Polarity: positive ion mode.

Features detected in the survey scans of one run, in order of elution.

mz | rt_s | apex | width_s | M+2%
140.997 | 426 | 5.1e0 | 4 | -
102.129 | 426 | 3.0e0 | 4 | -
111.519 | 426 | 8.3e0 | 3 | -
145.934 | 427 | 1.5e1 | 4 | -
307.103 | 427 | 2.1e1 | 4 | -
301.075 | 427 | 1.7e1 | 5 | -
681.410 | 427 | 1.0e1 | 3 | -
366.139 | 427 | 9.1e0 | 4 | -
385.160 | 428 | 3.0e1 | 3 | -
177.131 | 428 | 1.2e1 | 4 | -
163.039 | 428 | 1.1e1 | 2 | -
100.508 | 428 | 1.0e1 | 5 | -
129.957 | 428 | 4.1e0 | 3 | -
203.041 | 428 | 2.0e0 | 4 | -
125.104 | 429 | 3.0e0 | 2 | -
158.005 | 429 | 1.7e1 | 7 | -
712.387 | 429 | 8.1e0 | 5 | -
303.066 | 429 | 3.0e0 | 4 | -
266.069 | 430 | 3.0e1 | 4 | -
138.979 | 431 | 3.0e0 | 4 | -
171.994 | 431 | 1.5e1 | 10 | -
139.998 | 431 | 1.2e1 | 5 | -
126.960 | 431 | 9.1e0 | 7 | -
171.157 | 431 | 8.1e0 | 3 | -
114.974 | 434 | 1.2e1 | 4 | -
143.963 | 435 | 1.0e1 | 7 | -
199.986 | 435 | 7.4e0 | 6 | -
112.961 | 435 | 1.2e1 | 5 | -
130.008 | 436 | 7.1e0 | 3 | -
153.010 | 436 | 4.1e0 | 5 | -
117.935 | 437 | 1.0e1 | 5 | -
158.003 | 437 | 1.8e1 | 7 | -
156.968 | 437 | 1.5e1 | 4 | -
101.009 | 437 | 3.0e0 | 3 | -
241.890 | 438 | 1.1e1 | 5 | -
145.932 | 440 | 2.0e1 | 3 | -
171.996 | 440 | 2.2e1 | 8 | -
169.981 | 440 | 1.8e1 | 8 | -
126.962 | 440 | 6.4e0 | 2 | -
236.947 | 441 | 9.1e0 | 4 | -
